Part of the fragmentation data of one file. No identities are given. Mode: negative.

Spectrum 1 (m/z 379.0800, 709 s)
[341.1640,100]; [342.1527,40]; [343.1743,11]; [217.1170,9]

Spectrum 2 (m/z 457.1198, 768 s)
[341.1642,100]

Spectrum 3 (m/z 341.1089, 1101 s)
[178.9814,100]; [143.0284,23]; [161.0461,23]; [112.9285,20]; [119.0143,17]; [130.9833,9]; [101.0056,6]

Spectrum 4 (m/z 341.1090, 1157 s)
[178.9440,100]; [142.9985,19]; [161.0309,19]; [119.0603,15]; [112.9423,15]; [100.9887,9]; [130.9647,8]

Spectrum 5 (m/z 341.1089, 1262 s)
[178.9381,100]; [143.0157,19]; [113.0538,18]; [161.0336,18]; [118.9179,15]; [100.9634,9]; [131.0329,8]

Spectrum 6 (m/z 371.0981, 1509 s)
[353.1184,100]; [191.0847,93]

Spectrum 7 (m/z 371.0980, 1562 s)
[191.0560,100]; [353.1095,96]

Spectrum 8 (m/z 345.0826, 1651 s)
[299.0941,100]

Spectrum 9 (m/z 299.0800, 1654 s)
[136.9971,100]; [93.0264,4]

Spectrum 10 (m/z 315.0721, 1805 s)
[153.0312,100]; [109.1005,8]

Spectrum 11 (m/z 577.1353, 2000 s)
[425.2451,100]; [407.2357,46]; [451.2320,28]; [289.2902,18]; [426.2112,16]; [559.3039,11]; [408.2153,10]; [287.2428,8]; [452.2693,7]; [364.2150,5]; [299.2219,5]

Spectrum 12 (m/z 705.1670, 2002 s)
[513.1901,100]; [321.1774,16]; [339.0889,12]

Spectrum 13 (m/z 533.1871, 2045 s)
[307.1057,100]; [486.9362,32]; [162.9477,10]

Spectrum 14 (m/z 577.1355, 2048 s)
[425.1759,100]; [407.1721,47]; [451.2103,29]; [289.1593,19]; [426.2880,17]; [559.2176,13]; [408.2494,10]; [287.1489,9]; [299.2094,6]; [452.2314,6]; [245.1801,4]

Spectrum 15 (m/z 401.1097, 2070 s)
[267.1382,100]; [249.1232,19]; [383.2775,5]

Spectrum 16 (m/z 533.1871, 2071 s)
[307.1645,100]; [486.8604,42]; [162.9883,13]

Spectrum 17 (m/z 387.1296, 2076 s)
[267.1197,100]; [249.0862,61]; [268.1172,11]; [136.9522,10]; [179.0407,9]; [250.1092,8]; [369.2469,5]; [341.1317,5]; [211.0693,5]

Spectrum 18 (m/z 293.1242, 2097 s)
[130.9710,100]; [113.0070,8]; [173.0681,6]; [100.9223,5]; [118.9934,4]

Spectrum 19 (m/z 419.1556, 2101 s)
[401.2744,100]; [177.1539,6]; [239.1709,5]; [221.1437,4]

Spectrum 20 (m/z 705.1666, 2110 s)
[513.2192,100]; [339.1894,6]; [321.2151,5]

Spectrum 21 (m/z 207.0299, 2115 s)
[178.9917,100]

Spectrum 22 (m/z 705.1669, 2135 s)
[513.2687,100]; [514.2747,13]; [339.2017,4]

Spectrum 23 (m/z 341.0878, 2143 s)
[179.0175,100]; [134.9780,5]

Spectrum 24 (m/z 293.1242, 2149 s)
[130.9790,100]; [173.1242,8]; [113.0076,5]; [100.9180,5]

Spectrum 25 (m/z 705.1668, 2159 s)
[513.2258,100]; [514.1825,13]; [339.1776,5]

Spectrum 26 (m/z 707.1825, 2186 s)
[353.0845,100]

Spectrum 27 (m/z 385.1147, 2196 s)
[223.0713,100]

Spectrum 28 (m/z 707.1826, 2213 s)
[353.0980,100]

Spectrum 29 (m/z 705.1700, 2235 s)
[513.2509,100]

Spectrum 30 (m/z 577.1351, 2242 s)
[425.1761,100]; [407.2055,39]; [451.2137,21]; [289.1796,12]; [426.2538,12]; [559.2410,7]; [287.2330,6]; [408.2419,6]; [299.1160,5]; [452.3145,4]

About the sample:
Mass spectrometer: LTQ-FT
